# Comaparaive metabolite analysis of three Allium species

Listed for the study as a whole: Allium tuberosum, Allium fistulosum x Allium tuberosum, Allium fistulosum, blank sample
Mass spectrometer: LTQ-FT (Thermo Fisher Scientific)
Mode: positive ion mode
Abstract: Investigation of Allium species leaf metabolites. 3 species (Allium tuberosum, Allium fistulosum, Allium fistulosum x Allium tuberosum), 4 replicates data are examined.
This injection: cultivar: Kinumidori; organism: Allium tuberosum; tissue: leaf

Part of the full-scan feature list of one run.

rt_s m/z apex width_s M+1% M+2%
1268 811.921 4.4e4 96 - -
1270 872.492 6.7e4 13 - -
1270 872.092 5.0e4 40 - -
1270 306.999 3.4e4 133 - -
1270 373.222 2.5e4 13 - -
1270 810.881 2.4e4 35 71 -
1272 454.207 4.6e4 8 - -
1272 386.015 3.6e4 39 - -
1274 810.434 3.4e4 44 - -
1274 302.020 1.6e4 31 - -
1276 681.148 9.3e4 11 - -
1276 644.255 5.9e4 13 - -
1276 357.062 4.4e4 53 - -
1278 470.109 1.1e5 11 - -
1278 531.153 3.0e4 13 - -
1279 142.098 4.9e4 15 - -
1279 431.119 4.6e4 17 - -
1279 949.240 2.9e4 7 - -
1281 459.222 3.9e4 15 - -
1283 982.810 9.7e4 7 173 -
1283 389.218 4.2e4 9 - -
1283 359.748 2.8e4 13 - -
1283 494.260 2.6e4 17 - -
1283 872.895 2.5e4 29 - -
1285 459.223 8.8e4 8 - -
1285 1473.753 4.6e4 9 196 -
1285 266.233 4.3e4 62 - -
1285 241.074 3.7e4 77 - -
1285 378.040 3.1e4 102 - -
1285 376.032 2.8e4 51 - -
1285 401.102 1.5e4 16 - -
1287 433.208 6.6e4 8 - -
1287 321.145 6.0e4 8 - -
1287 453.234 5.3e4 8 - -
1287 540.245 5.1e4 10 - -
1287 394.384 1.6e4 12 - -
1289 1081.885 9.7e4 8 220 -
1289 331.154 8.6e4 10 - -
1289 323.207 2.4e4 10 - -
1291 333.191 5.8e4 8 - -
1291 537.081 3.9e4 12 - -
1291 190.071 1.8e4 14 - -
1293 241.074 3.5e4 18 - -
1293 1010.387 2.0e4 29 - -
1293 308.001 1.6e4 47 - -
1295 401.145 3.8e4 10 - -
1295 448.145 2.0e4 8 - -
1297 603.206 9.6e4 10 28 -
1297 440.213 5.1e4 10 - -
1299 435.259 2.8e4 16 - -
1301 142.098 5.7e4 29 - -
1301 949.263 4.0e4 8 - -
1301 537.150 2.9e4 51 - -
1301 282.101 2.3e4 31 - -
1301 1103.707 2.1e4 41 - -
1303 1009.384 4.3e4 28 - -
1303 420.150 3.5e4 8 - -
1303 195.088 2.9e4 51 - -
1303 1495.666 2.1e4 21 - -
1303 521.260 1.8e4 10 - -
1305 224.012 5.3e4 42 - -
1305 357.062 3.9e4 12 - -
1305 383.097 3.4e4 12 - -
1305 1010.468 2.9e4 14 122 -
1305 269.044 2.3e4 33 - -
1305 591.115 1.9e4 19 - -
1305 207.159 1.6e4 30 - -
1307 496.054 5.9e4 12 - -
1307 620.069 3.6e4 33 - -
1307 811.405 1.9e4 17 - -
1309 418.135 6.9e4 15 - -
1309 294.264 2.3e4 87 - -
1311 812.321 3.5e4 9 - -
1313 614.152 7.2e4 11 - -
1313 142.098 4.8e4 7 - -
1313 795.294 4.7e4 15 - -
1313 249.206 4.6e4 60 - -
1313 412.212 3.7e4 6 - -
1313 540.948 3.2e4 32 - -
1313 585.199 3.0e4 7 - -
1313 224.186 1.8e4 38 - -
1314 806.405 1.1e5 9 - -
1314 843.297 8.6e4 7 37 -
1314 490.138 8.2e4 11 - -
1314 1007.510 6.1e4 11 79 -
1314 236.184 4.7e4 39 - -
1314 1003.469 3.9e4 11 - -
1316 321.145 2.5e4 9 - -
1316 609.312 1.6e4 26 - -
1318 647.246 3.4e4 7 - -
1318 475.218 2.3e4 14 - -
1320 452.063 1.1e5 7 - -
1320 537.283 6.9e4 9 - -
1320 637.217 5.2e4 11 - -
1320 266.233 3.8e4 61 - -
1320 492.245 3.6e4 9 - -
1320 391.285 2.7e4 60 - -
1322 457.207 6.5e4 9 - -
1322 142.098 5.9e4 27 - -
1322 435.259 4.0e4 14 - -
1323 767.150 6.5e4 9 - -
1323 576.079 4.4e4 11 - -
1323 965.394 4.0e4 9 - -
1323 605.173 3.7e4 10 - -
1323 988.474 2.6e4 11 183 -
1325 730.257 6.1e4 7 - -
1325 339.108 6.0e4 11 - -
1325 525.234 4.4e4 9 - -
1325 488.307 3.6e4 20 - -
1327 581.318 5.0e4 5 - -
1327 376.032 2.4e4 31 - -
1329 624.293 3.3e4 7 - -
1329 382.030 1.9e4 52 - -
1329 810.344 1.5e4 12 - -
1330 354.068 9.1e4 16 - -
1332 357.062 4.0e4 21 - -
1332 945.317 3.2e4 20 52 -
1332 382.099 2.0e4 10 - -
1332 337.045 1.6e4 16 - -
1334 470.260 3.6e4 14 - -
1334 519.317 1.7e4 11 - -
1334 810.452 1.5e4 52 - -
1336 338.045 2.6e4 16 - -
1338 473.111 3.5e4 9 - -
1338 436.218 3.0e4 9 - -
1338 541.280 2.1e4 13 - -
1339 195.088 2.9e4 36 - -
1339 378.028 1.6e4 15 - -
1341 241.074 4.7e4 51 - -
1341 249.206 4.5e4 13 - -
1341 386.015 3.5e4 33 - -
1341 451.218 2.2e4 9 - -
1343 395.192 6.0e4 13 - -
1343 461.166 4.7e4 43 - -
1343 435.259 4.0e4 15 - -
1343 475.218 3.8e4 17 - -
1345 587.307 4.8e4 11 - -
1347 521.333 6.8e4 9 - -
1347 477.223 5.8e4 11 - -
1347 142.098 4.9e4 9 - -
1347 1085.509 3.4e4 7 - -
1347 1495.668 1.9e4 15 - -
1349 459.223 7.8e4 9 - -
1349 758.571 2.3e4 63 - -
1349 302.020 2.0e4 17 - -
1350 611.288 3.9e4 173 - -
1350 427.042 2.2e4 31 - -
1352 367.160 5.7e4 9 - -
1352 142.098 3.6e4 12 - -
1352 333.104 2.7e4 16 - -
1352 467.249 2.2e4 34 - -
1354 811.921 4.8e4 61 - -
1354 810.880 2.8e4 58 - -
1354 308.000 1.8e4 28 - -
1356 224.012 7.0e4 15 - -
1356 378.027 1.7e4 24 - -
1360 178.035 6.8e4 8 - -
1360 208.082 1.7e4 73 - -
1362 475.163 5.1e4 8 - -
1362 401.974 4.1e4 40 - -
1362 554.176 2.0e4 52 - -
1364 810.434 4.2e4 22 - -
1364 810.451 2.2e4 20 - -
1364 1146.755 1.9e4 20 - -
1366 273.011 6.8e4 10 - -
1368 491.970 4.4e4 12 - -
1368 137.009 3.8e4 10 - -
1368 394.369 2.0e4 27 - -
1368 178.032 1.7e4 42 - -
1370 236.184 3.5e4 22 - -
1370 610.295 3.1e4 24 - -
1372 611.190 7.4e4 10 - -
1372 460.226 5.8e4 8 - -
1372 810.381 2.9e4 93 - -
1374 436.218 6.8e4 15 - -
1376 514.138 7.3e4 9 - -
1376 337.041 4.5e4 9 - -
1376 376.032 2.6e4 33 - -
1378 354.068 2.4e4 7 - -
1380 432.095 6.4e4 9 - -
1380 395.191 4.9e4 9 - -
1380 623.292 2.9e4 9 - -
1381 142.097 5.2e4 33 - -
1381 236.184 3.4e4 18 - -
1381 459.229 2.7e4 18 - -
1381 522.017 2.3e4 43 - -
1381 872.693 2.2e4 26 - -
1383 609.240 1.5e4 65 - -
1385 137.009 3.6e4 7 - -
1385 493.064 3.3e4 38 - -
1385 396.995 2.8e4 15 - -
1385 810.369 2.4e4 15 - -
1387 273.010 6.7e4 9 - -
1387 491.970 5.2e4 13 - -
1387 810.434 3.8e4 11 - -
1387 818.414 2.2e4 29 - -
1387 609.311 2.0e4 69 - -
1389 180.031 2.3e4 18 - -
1390 473.111 8.7e4 9 - -
1390 463.126 6.9e4 11 - -
